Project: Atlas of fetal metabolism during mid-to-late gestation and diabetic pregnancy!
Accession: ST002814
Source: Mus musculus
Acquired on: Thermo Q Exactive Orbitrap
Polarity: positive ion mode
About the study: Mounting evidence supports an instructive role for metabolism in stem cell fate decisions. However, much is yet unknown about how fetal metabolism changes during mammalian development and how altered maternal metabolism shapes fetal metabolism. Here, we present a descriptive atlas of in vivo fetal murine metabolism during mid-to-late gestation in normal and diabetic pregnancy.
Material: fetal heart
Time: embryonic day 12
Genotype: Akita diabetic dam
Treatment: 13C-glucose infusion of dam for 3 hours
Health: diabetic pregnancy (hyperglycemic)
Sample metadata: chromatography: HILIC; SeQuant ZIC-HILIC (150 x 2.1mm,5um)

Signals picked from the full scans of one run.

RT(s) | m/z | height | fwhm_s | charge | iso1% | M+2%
1244 | 228.9503 | 2.1e4 | 169 | - | - | -
1244 | 145.0186 | 1.3e4 | 265 | - | - | -
1244 | 171.9925 | 5.7e3 | 21 | - | - | -
1244 | 147.0761 | 4.7e3 | 42 | - | - | -
1244 | 100.0396 | 4.5e3 | 35 | - | - | -
1244 | 172.1094 | 4.3e3 | 24 | - | - | -
1247 | 142.9478 | 3.6e4 | 179 | - | - | -
1247 | 212.1791 | 3.1e4 | 41 | - | - | -
1247 | 218.9481 | 2.7e4 | 176 | - | - | -
1247 | 206.9431 | 2.4e4 | 159 | - | - | -
1247 | 226.9358 | 2.1e4 | 165 | - | - | -
1247 | 180.9637 | 1.6e4 | 159 | - | - | -
1247 | 484.8938 | 1.3e4 | 159 | - | - | -
1247 | 406.8864 | 8.9e3 | 155 | - | - | -
1247 | 191.1101 | 8.2e3 | 224 | - | - | -
1247 | 124.0410 | 6.9e3 | 48 | - | - | -
1247 | 144.0427 | 6.1e3 | 145 | - | - | -
1247 | 226.1071 | 5.4e3 | 31 | - | - | -
1247 | 238.8978 | 5.0e3 | 134 | - | - | -
1247 | 220.9370 | 4.6e3 | 79 | - | - | -
1251 | 262.9378 | 1.0e4 | 159 | - | - | -
1251 | 187.9446 | 6.7e3 | 148 | - | - | -
1251 | 284.9196 | 6.3e3 | 131 | - | - | -
1251 | 216.1954 | 4.7e3 | 34 | - | - | -
1254 | 299.2572 | 4.2e3 | 66 | - | - | -
1254 | 255.2311 | 4.1e3 | 34 | - | - | -
1258 | 103.0868 | 5.0e3 | 45 | - | - | -
1261 | 278.9272 | 7.9e3 | 152 | - | - | -
1261 | 201.9725 | 5.6e3 | 148 | - | - | -
1261 | 211.8482 | 4.7e3 | 24 | - | - | -
1261 | 232.1902 | 4.6e3 | 27 | - | - | -
1261 | 412.0243 | 4.3e3 | 38 | - | - | -
1261 | 316.1607 | 3.8e3 | 20 | - | - | -
1265 | 596.2886 | 4.3e3 | 73 | - | - | -
1268 | 212.1297 | 7.2e4 | 41 | - | - | -
1268 | 212.0574 | 3.9e4 | 31 | - | - | -
1268 | 212.0652 | 3.3e4 | 24 | - | - | -
1268 | 124.0406 | 6.6e3 | 27 | - | - | -
1268 | 174.9467 | 5.9e3 | 145 | - | - | -
1268 | 101.0712 | 5.5e3 | 135 | - | - | -
1268 | 359.9205 | 5.2e3 | 141 | - | - | -
1268 | 164.0495 | 4.3e3 | 45 | - | - | -
1275 | 223.9537 | 8.1e3 | 155 | - | - | -
1275 | 306.9276 | 7.9e3 | 159 | - | - | -
1275 | 281.9447 | 7.5e3 | 152 | - | - | -
1275 | 321.9115 | 7.5e3 | 187 | - | - | -
1275 | 128.0705 | 5.6e3 | 214 | - | - | -
1278 | 119.0396 | 1.1e5 | 200 | - | - | -
1278 | 142.0053 | 3.7e4 | 169 | - | - | -
1278 | 337.9392 | 5.4e3 | 117 | - | - | -
1278 | 275.9405 | 4.8e3 | 48 | - | - | -
1278 | 118.0501 | 4.8e3 | 118 | - | - | -
1278 | 288.1948 | 4.3e3 | 110 | - | - | -
1278 | 82.0142 | 4.1e3 | 45 | - | - | -
1278 | 213.1231 | 3.6e3 | 35 | - | - | -
1282 | 143.0700 | 6.5e3 | 193 | - | - | -
1282 | 80.0499 | 4.5e3 | 38 | - | - | -
1282 | 174.0757 | 3.6e3 | 35 | - | - | -
1285 | 147.1125 | 4.2e3 | 38 | - | - | -
1289 | 212.0714 | 1.4e4 | 21 | - | - | -
1289 | 236.8968 | 5.3e3 | 117 | - | - | -
1289 | 121.9730 | 4.9e3 | 152 | - | - | -
1289 | 189.1227 | 4.1e3 | 24 | - | - | -
1292 | 178.9683 | 1.9e4 | 159 | - | - | -
1292 | 212.1159 | 1.7e4 | 65 | - | - | -
1292 | 198.9614 | 1.3e4 | 155 | - | - | -
1292 | 214.9388 | 9.9e3 | 155 | - | - | -
1292 | 124.0407 | 7.6e3 | 38 | - | - | -
1292 | 145.0856 | 5.0e3 | 55 | - | - | -
1292 | 198.1487 | 4.7e3 | 59 | - | - | -
1292 | 108.0809 | 4.6e3 | 86 | - | - | -
1292 | 137.0959 | 4.1e3 | 141 | - | - | -
1292 | 297.9473 | 4.0e3 | 21 | - | - | -
1296 | 199.9956 | 2.8e4 | 159 | - | - | -
1296 | 212.1355 | 2.2e4 | 31 | - | - | -
1296 | 218.9838 | 1.2e4 | 152 | - | - | -
1296 | 212.0682 | 8.7e3 | 31 | - | - | -
1296 | 118.0056 | 8.2e3 | 159 | - | - | -
1296 | 199.9896 | 5.3e3 | 142 | - | - | -
1296 | 197.1531 | 5.0e3 | 104 | - | - | -
1296 | 155.9899 | 4.6e3 | 141 | - | - | -
1296 | 161.0498 | 4.3e3 | 45 | - | - | -
1299 | 198.0006 | 2.2e4 | 207 | - | - | -
1299 | 294.0552 | 1.3e4 | 179 | - | - | -
1299 | 196.9665 | 1.2e4 | 165 | - | - | -
1299 | 164.0914 | 7.3e3 | 262 | - | - | -
1299 | 224.9409 | 6.1e3 | 141 | - | - | -
1299 | 143.0482 | 5.2e3 | 155 | - | - | -
1299 | 277.9567 | 4.8e3 | 35 | - | - | -
1299 | 223.9858 | 4.4e3 | 45 | - | - | -
1299 | 255.2312 | 4.4e3 | 35 | - | - | -
1303 | 122.0063 | 3.5e4 | 165 | - | - | -
1303 | 219.9823 | 3.4e4 | 179 | - | - | -
1303 | 215.9730 | 3.1e4 | 155 | - | - | -
1303 | 340.9147 | 1.4e4 | 185 | - | - | -
1303 | 162.0702 | 7.8e3 | 183 | - | - | -
1303 | 110.0602 | 5.1e3 | 134 | - | - | -
1303 | 242.9987 | 4.9e3 | 114 | - | - | -
1303 | 100.0395 | 4.2e3 | 86 | - | - | -
1306 | 212.0748 | 1.7e4 | 35 | - | - | -
1306 | 217.9494 | 1.3e4 | 155 | - | - | -
1306 | 124.0410 | 7.4e3 | 41 | - | - | -
1306 | 447.3454 | 4.8e3 | 59 | - | - | -
1306 | 253.9661 | 4.4e3 | 93 | - | - | -
1306 | 113.0962 | 4.2e3 | 31 | - | - | -
1306 | 234.0642 | 4.0e3 | 31 | - | - | -
1306 | 100.0246 | 3.9e3 | 24 | - | - | -
1306 | 213.1842 | 3.6e3 | 17 | - | - | -
1310 | 212.0584 | 5.0e4 | 21 | - | - | -
1310 | 179.0102 | 7.2e3 | 155 | - | - | -
1310 | 274.9587 | 5.3e3 | 38 | - | - | -
1310 | 147.0761 | 4.2e3 | 62 | - | - | -
1313 | 273.9591 | 3.0e4 | 175 | - | - | -
1313 | 163.0325 | 1.5e4 | 165 | - | - | -
1313 | 140.0209 | 7.5e3 | 166 | - | - | -
1313 | 282.9244 | 6.6e3 | 131 | - | - | -
1317 | 264.9329 | 9.6e3 | 159 | - | - | -
1317 | 259.9621 | 5.8e3 | 145 | - | - | -
1317 | 118.0499 | 4.8e3 | 62 | - | - | -
1317 | 325.9595 | 4.7e3 | 124 | - | - | -
1320 | 212.1270 | 6.9e4 | 52 | - | - | -
1320 | 197.0165 | 5.6e4 | 179 | - | - | -
1320 | 239.9317 | 7.7e3 | 152 | - | - | -
1320 | 304.9861 | 7.2e3 | 148 | - | - | -
1320 | 223.0500 | 7.1e3 | 190 | - | - | -
1320 | 206.1021 | 6.4e3 | 180 | - | - | -
1320 | 137.0807 | 6.1e3 | 197 | - | - | -
1320 | 341.9368 | 4.7e3 | 86 | - | - | -
1320 | 222.9201 | 4.7e3 | 79 | - | - | -
1320 | 205.1180 | 4.6e3 | 58 | - | - | -
1320 | 212.3408 | 4.4e3 | 34 | - | - | -
1320 | 299.2573 | 4.1e3 | 62 | - | - | -
1320 | 232.1902 | 3.9e3 | 21 | - | - | -
1320 | 342.1690 | 3.8e3 | 48 | - | - | -
1323 | 163.0291 | 1.5e4 | 221 | - | - | -
1323 | 203.9932 | 9.1e3 | 148 | - | - | -
1323 | 254.0629 | 9.0e3 | 159 | - | - | -
1323 | 212.0666 | 7.7e3 | 27 | - | - | -
1323 | 334.0475 | 6.2e3 | 152 | - | - | -
1323 | 137.0247 | 5.9e3 | 124 | - | - | -
1323 | 143.0106 | 5.4e3 | 45 | - | - | -
1323 | 372.0322 | 5.2e3 | 96 | - | - | -
1323 | 208.1542 | 4.7e3 | 131 | - | - | -
1323 | 103.0868 | 4.0e3 | 34 | - | - | -
1323 | 83.0608 | 4.0e3 | 31 | - | - | -
1323 | 234.0893 | 4.0e3 | 34 | - | - | -
1327 | 195.9825 | 3.5e4 | 165 | - | - | -
1327 | 173.0166 | 1.8e4 | 165 | - | - | -
1327 | 260.9969 | 1.4e4 | 155 | - | - | -
1327 | 120.0236 | 1.4e4 | 193 | - | - | -
1327 | 203.0060 | 1.1e4 | 152 | - | - | -
1327 | 251.9773 | 1.0e4 | 186 | - | - | -
1327 | 162.0450 | 9.9e3 | 207 | - | - | -
1327 | 171.9925 | 6.9e3 | 48 | - | - | -
1327 | 165.0701 | 6.0e3 | 165 | - | - | -
1327 | 171.0882 | 4.7e3 | 89 | - | - | -
1327 | 277.9567 | 4.6e3 | 41 | - | - | -
1330 | 166.0459 | 5.5e4 | 228 | - | - | -
1330 | 245.0194 | 9.1e3 | 155 | - | - | -
1330 | 139.0291 | 7.8e3 | 163 | - | - | -
1330 | 122.9698 | 5.8e3 | 145 | - | - | -
1330 | 119.0855 | 4.1e3 | 27 | - | - | -
1330 | 352.0455 | 4.1e3 | 41 | - | - | -
1333 | 174.0006 | 1.9e4 | 165 | - | - | -
1333 | 174.0131 | 8.5e3 | 152 | - | - | -
1333 | 217.0065 | 6.1e3 | 138 | - | - | -
1333 | 384.9043 | 5.5e3 | 89 | - | - | -
1333 | 142.0263 | 3.7e3 | 31 | - | - | -
1337 | 212.0123 | 5.2e4 | 72 | - | - | -
1337 | 180.0025 | 1.1e4 | 159 | - | - | -
1337 | 263.9599 | 8.1e3 | 93 | - | - | -
1337 | 216.0477 | 7.4e3 | 159 | - | - | -
1340 | 247.9822 | 1.5e4 | 152 | - | - | -
1340 | 271.0896 | 1.0e4 | 162 | - | - | -
1340 | 269.0037 | 8.0e3 | 131 | - | - | -
1340 | 138.0702 | 5.4e3 | 24 | - | - | -
1340 | 304.9539 | 4.8e3 | 65 | - | - | -
1340 | 258.9280 | 4.4e3 | 135 | - | - | -
1340 | 360.9014 | 4.4e3 | 34 | - | - | -
1340 | 80.0499 | 4.4e3 | 31 | - | - | -
1344 | 195.9768 | 2.2e4 | 130 | - | - | -
1344 | 282.9722 | 1.4e4 | 123 | - | - | -
1344 | 115.0755 | 1.3e4 | 443 | - | - | -
1344 | 156.0024 | 1.3e4 | 152 | - | - | -
1344 | 219.9707 | 1.2e4 | 148 | - | - | -
1344 | 129.0909 | 9.8e3 | 539 | - | - | -
1344 | 222.9459 | 7.3e3 | 155 | - | - | -
1344 | 233.9670 | 7.1e3 | 141 | - | - | -
1344 | 175.9896 | 7.0e3 | 148 | - | - | -
1344 | 240.9182 | 5.6e3 | 138 | - | - | -
1344 | 240.9974 | 5.6e3 | 117 | - | - | -
1344 | 274.9055 | 5.4e3 | 107 | - | - | -
1344 | 116.1070 | 4.3e3 | 76 | - | - | -
1344 | 275.9398 | 4.3e3 | 31 | - | - | -
1347 | 182.0233 | 6.0e4 | 221 | 1 | 7 | -
1347 | 121.0188 | 1.8e4 | 214 | - | - | -
1347 | 197.0084 | 1.4e4 | 148 | - | - | -
1347 | 95.0399 | 1.1e4 | 152 | - | - | -
1347 | 125.0378 | 9.3e3 | 176 | - | - | -
1347 | 124.0038 | 5.5e3 | 138 | - | - | -
1347 | 303.9019 | 4.9e3 | 27 | - | - | -
1347 | 127.1117 | 4.3e3 | 37 | - | - | -
1351 | 212.1742 | 2.9e4 | 41 | - | - | -
1351 | 212.1203 | 1.3e4 | 47 | - | - | -
1351 | 200.9316 | 1.2e4 | 116 | - | - | -
1351 | 116.0019 | 6.8e3 | 145 | - | - | -
1351 | 201.1232 | 5.1e3 | 110 | - | - | -
1354 | 180.0440 | 3.6e4 | 197 | - | - | -
1354 | 260.9112 | 8.7e3 | 148 | - | - | -
1354 | 162.0757 | 8.1e3 | 228 | - | - | -
1354 | 168.0435 | 7.8e3 | 211 | - | - | -
1354 | 159.0074 | 7.4e3 | 180 | - | - | -
1354 | 223.9857 | 5.6e3 | 31 | - | - | -
1354 | 224.0752 | 4.9e3 | 55 | - | - | -
1358 | 139.0176 | 1.6e5 | 186 | - | - | -
1358 | 164.0665 | 1.1e5 | 193 | - | - | -
1358 | 123.0403 | 6.4e4 | 197 | 1 | 11 | -
1358 | 137.9836 | 5.9e4 | 169 | - | - | -
1358 | 97.9916 | 4.0e4 | 183 | - | - | -
1358 | 203.9553 | 3.8e4 | 169 | - | - | -
1358 | 141.0506 | 3.4e4 | 186 | - | - | -
1358 | 291.0677 | 3.3e4 | 155 | - | - | -
1358 | 275.0902 | 2.2e4 | 162 | - | - | -
1358 | 96.9576 | 1.9e4 | 162 | - | - | -
1358 | 166.0641 | 1.7e4 | 176 | - | - | -
1358 | 140.9969 | 1.7e4 | 203 | - | - | -
1358 | 157.0282 | 1.4e4 | 183 | - | - | -
1358 | 304.9359 | 1.3e4 | 145 | - | - | -
1358 | 220.9190 | 7.9e3 | 96 | - | - | -
1358 | 160.9297 | 6.4e3 | 155 | - | - | -
1358 | 212.9852 | 6.0e3 | 127 | - | - | -
1358 | 284.9872 | 5.1e3 | 65 | - | - | -
1358 | 161.9985 | 4.5e3 | 31 | - | - | -
1358 | 84.0448 | 4.2e3 | 34 | - | - | -
1361 | 202.9213 | 6.4e4 | 165 | - | - | -
1361 | 186.9437 | 4.7e4 | 169 | - | - | -
1361 | 162.9287 | 4.5e4 | 169 | - | - | -
1361 | 120.9722 | 4.1e4 | 169 | - | - | -
1361 | 290.0337 | 3.1e4 | 165 | - | - | -
1361 | 135.0665 | 3.0e4 | 223 | - | - | -
1361 | 274.0562 | 2.7e4 | 169 | - | - | -
1361 | 136.9496 | 2.6e4 | 165 | - | - | -
1361 | 340.0281 | 1.0e4 | 155 | - | - | -
1361 | 130.0498 | 8.1e3 | 203 | - | - | -
1361 | 395.9971 | 7.8e3 | 159 | - | - | -
1361 | 111.0806 | 7.2e3 | 262 | - | - | -
1361 | 88.0582 | 7.1e3 | 570 | - | - | -
1361 | 182.0286 | 6.9e3 | 151 | - | - | -
1361 | 314.0483 | 6.5e3 | 151 | - | - | -
1364 | 212.0574 | 4.7e4 | 47 | - | - | -
1364 | 212.1774 | 4.5e4 | 54 | - | - | -
1364 | 212.1082 | 3.2e4 | 182 | - | - | -
1364 | 356.0049 | 2.1e4 | 169 | - | - | -
1364 | 212.1386 | 2.0e4 | 51 | - | - | -
1364 | 173.1282 | 1.3e4 | 207 | - | - | -
1367 | 406.2211 | 3.8e4 | 23 | - | - | -
1367 | 438.3776 | 2.0e4 | 20 | - | - | -
1367 | 394.3517 | 2.0e4 | 20 | - | - | -
1367 | 250.9935 | 1.5e4 | 168 | - | - | -
1367 | 287.2208 | 1.5e4 | 20 | - | - | -
1367 | 284.1959 | 1.3e4 | 34 | - | - | -
1367 | 293.2215 | 1.3e4 | 17 | - | - | -
1367 | 424.3621 | 1.2e4 | 17 | - | - | -
1367 | 188.1643 | 1.0e4 | 41 | - | - | -
1367 | 452.3931 | 1.0e4 | 13 | - | - | -
1367 | 202.0681 | 8.1e3 | 169 | - | - | -
1371 | 400.2430 | 2.2e5 | 27 | 1 | 22 | -
1371 | 432.2368 | 1.1e5 | 23 | 1 | 26 | -
1371 | 290.2681 | 1.1e5 | 23 | 1 | 16 | -
1371 | 383.2164 | 1.0e5 | 27 | 1 | 22 | -
1371 | 212.1292 | 9.9e4 | 57 | - | - | -
1371 | 415.2102 | 6.8e4 | 20 | 1 | 25 | -
1371 | 329.0040 | 5.1e4 | 27 | - | - | -
1371 | 304.2473 | 4.4e4 | 23 | - | - | -
1371 | 295.2371 | 4.4e4 | 20 | - | - | -
1371 | 332.2784 | 4.2e4 | 20 | - | - | -
1371 | 315.2520 | 3.9e4 | 20 | - | - | -
1371 | 212.0809 | 3.0e4 | 203 | - | - | -
1371 | 258.2056 | 2.8e4 | 20 | - | - | -
1371 | 318.2993 | 2.7e4 | 20 | - | - | -
1371 | 376.3409 | 2.4e4 | 20 | - | - | -
1371 | 330.2164 | 2.3e4 | 23 | - | - | -
1371 | 177.0543 | 2.1e4 | 23 | - | - | -
1371 | 249.1846 | 2.1e4 | 20 | - | - | -
1371 | 316.2836 | 2.0e4 | 30 | - | - | -
1371 | 328.2009 | 1.9e4 | 20 | - | - | -
1371 | 313.1891 | 1.9e4 | 20 | - | - | -
1371 | 161.0958 | 1.9e4 | 23 | - | - | -
1371 | 297.9592 | 1.9e4 | 182 | - | - | -
1371 | 267.2056 | 1.8e4 | 20 | - | - | -
1371 | 348.3096 | 1.8e4 | 17 | - | - | -
1371 | 306.2992 | 1.8e4 | 20 | - | - | -
1371 | 310.2002 | 1.7e4 | 20 | - | - | -
1371 | 296.9252 | 1.7e4 | 172 | - | - | -
1371 | 340.0402 | 1.7e4 | 41 | - | - | -
1371 | 162.1121 | 1.6e4 | 27 | - | - | -
1371 | 274.9932 | 1.5e4 | 27 | - | - | -
1371 | 243.1371 | 1.4e4 | 30 | - | - | -
1371 | 350.3255 | 1.4e4 | 20 | - | - | -
1371 | 126.0525 | 1.4e4 | 27 | - | - | -
1371 | 262.2372 | 1.3e4 | 17 | - | - | -
1371 | 351.9362 | 1.3e4 | 30 | - | - | -
1371 | 374.9024 | 1.2e4 | 30 | - | - | -
1371 | 252.0482 | 1.2e4 | 45 | - | - | -
1371 | 246.1955 | 1.2e4 | 20 | - | - | -
1371 | 354.0345 | 1.2e4 | 182 | - | - | -
1371 | 283.2622 | 9.9e3 | 17 | - | - | -
1371 | 364.3410 | 9.2e3 | 17 | - | - | -
1371 | 294.2055 | 8.3e3 | 17 | - | - | -
1371 | 123.1168 | 8.0e3 | 85 | - | - | -
1371 | 229.1794 | 7.3e3 | 17 | - | - | -
1374 | 149.0231 | 2.0e5 | 20 | 1 | 8 | -
1374 | 447.9133 | 8.9e4 | 20 | - | - | -
1374 | 278.2107 | 7.9e4 | 20 | 1 | 20 | -
1374 | 430.8869 | 7.0e4 | 20 | - | - | -
1374 | 449.9103 | 6.9e4 | 20 | - | - | -
1374 | 330.1689 | 6.7e4 | 20 | 1 | 17 | -
1374 | 212.1052 | 6.7e4 | 68 | - | - | -
1374 | 205.0856 | 6.6e4 | 20 | - | - | -
1374 | 432.8840 | 6.2e4 | 20 | - | - | -
1374 | 445.9163 | 5.1e4 | 20 | - | - | -
1374 | 190.0495 | 5.0e4 | 23 | - | - | -
1374 | 272.2576 | 4.9e4 | 20 | - | - | -
1374 | 258.2420 | 4.1e4 | 20 | - | - | -
1374 | 428.8898 | 3.5e4 | 20 | - | - | -
1374 | 223.0959 | 3.4e4 | 27 | - | - | -
1374 | 381.2963 | 3.4e4 | 17 | - | - | -
1374 | 451.9073 | 3.0e4 | 14 | - | - | -
1374 | 288.2524 | 2.8e4 | 23 | - | - | -
1374 | 423.2478 | 2.8e4 | 23 | - | - | -
1374 | 244.2263 | 2.6e4 | 20 | - | - | -
1374 | 434.8808 | 2.6e4 | 14 | - | - | -
1374 | 336.3249 | 2.5e4 | 20 | - | - | -
1374 | 222.1484 | 2.4e4 | 17 | - | - | -
1374 | 353.2652 | 2.4e4 | 17 | - | - | -
1374 | 211.1689 | 2.4e4 | 27 | - | - | -
1374 | 212.1362 | 2.4e4 | 68 | - | - | -
1374 | 196.0802 | 2.4e4 | 231 | - | - | -
1374 | 231.1158 | 2.2e4 | 68 | - | - | -
1374 | 91.0546 | 2.0e4 | 17 | - | - | -
1374 | 216.1954 | 1.9e4 | 23 | - | - | -
1374 | 286.2733 | 1.8e4 | 20 | - | - | -
1374 | 227.1997 | 1.6e4 | 23 | - | - | -
1374 | 331.0010 | 1.5e4 | 23 | - | - | -
1374 | 450.0092 | 1.5e4 | 23 | - | - | -
1374 | 219.0983 | 1.5e4 | 20 | - | - | -
1374 | 212.1112 | 1.5e4 | 127 | - | - | -
1374 | 144.1380 | 1.4e4 | 30 | - | - | -
1374 | 299.2573 | 1.4e4 | 20 | - | - | -
1374 | 255.2313 | 1.4e4 | 27 | - | - | -
1374 | 225.1953 | 1.4e4 | 27 | - | - | -
1374 | 242.2106 | 1.4e4 | 23 | - | - | -
1374 | 226.1793 | 1.4e4 | 23 | - | - | -
1374 | 193.1583 | 1.2e4 | 20 | - | - | -
1374 | 232.1901 | 1.2e4 | 23 | - | - | -
1374 | 240.1955 | 1.2e4 | 17 | - | - | -
1374 | 388.2104 | 1.2e4 | 17 | - | - | -
1374 | 190.1434 | 1.2e4 | 80 | - | - | -
1374 | 286.2005 | 1.1e4 | 34 | - | - | -
1374 | 362.0220 | 1.1e4 | 37 | - | - | -
1374 | 418.8919 | 1.0e4 | 30 | - | - | -
1374 | 264.2524 | 9.7e3 | 17 | - | - | -
1374 | 332.0527 | 9.4e3 | 30 | - | - | -
1374 | 545.9972 | 9.3e3 | 27 | - | - | -
1374 | 421.1722 | 9.0e3 | 20 | - | - | -
1374 | 204.1593 | 8.5e3 | 85 | - | - | -
1374 | 346.9810 | 8.2e3 | 40 | - | - | -
1374 | 234.0380 | 8.1e3 | 30 | - | - | -
1374 | 241.2157 | 8.0e3 | 17 | - | - | -
1374 | 198.1486 | 7.6e3 | 48 | - | - | -
1374 | 171.1200 | 6.7e3 | 69 | - | - | -
1378 | 237.1955 | 2.2e5 | 23 | 1 | 15 | -
1378 | 238.1794 | 1.2e5 | 23 | 1 | 16 | -
1378 | 256.2627 | 1.1e5 | 17 | 1 | 19 | -
1378 | 117.0699 | 9.8e4 | 23 | 1 | 13 | -
1378 | 228.2316 | 7.8e4 | 20 | - | - | -
1378 | 158.1536 | 7.7e4 | 23 | - | - | -
1378 | 250.1795 | 7.4e4 | 23 | 1 | 17 | -
1378 | 200.2006 | 5.4e4 | 17 | - | - | -
1378 | 405.1983 | 4.2e4 | 27 | - | - | -
1378 | 172.1692 | 4.0e4 | 24 | - | - | -
1378 | 355.3670 | 3.9e4 | 20 | - | - | -
1378 | 220.1690 | 3.8e4 | 20 | - | - | -
1378 | 200.1641 | 3.7e4 | 27 | - | - | -
1378 | 300.2888 | 3.0e4 | 20 | - | - | -
1378 | 186.1849 | 2.9e4 | 20 | - | - | -
1378 | 256.2263 | 2.8e4 | 23 | - | - | -
1378 | 680.4780 | 2.7e4 | 20 | 1 | 56 | -
1378 | 370.2325 | 2.6e4 | 27 | - | - | -
1378 | 214.1796 | 2.6e4 | 27 | - | - | -
1378 | 297.1588 | 2.6e4 | 27 | - | - | -
1378 | 296.0505 | 2.5e4 | 41 | - | - | -
1378 | 214.2161 | 2.5e4 | 13 | - | - | -
1378 | 353.2059 | 2.5e4 | 23 | - | - | -
1378 | 242.2469 | 2.5e4 | 17 | - | - | -
1378 | 251.1748 | 2.3e4 | 17 | - | - | -
1378 | 310.3093 | 2.2e4 | 17 | - | - | -
1378 | 261.1588 | 2.1e4 | 27 | - | - | -
1378 | 327.0769 | 2.1e4 | 17 | - | - | -
1378 | 299.3046 | 2.0e4 | 48 | - | - | -
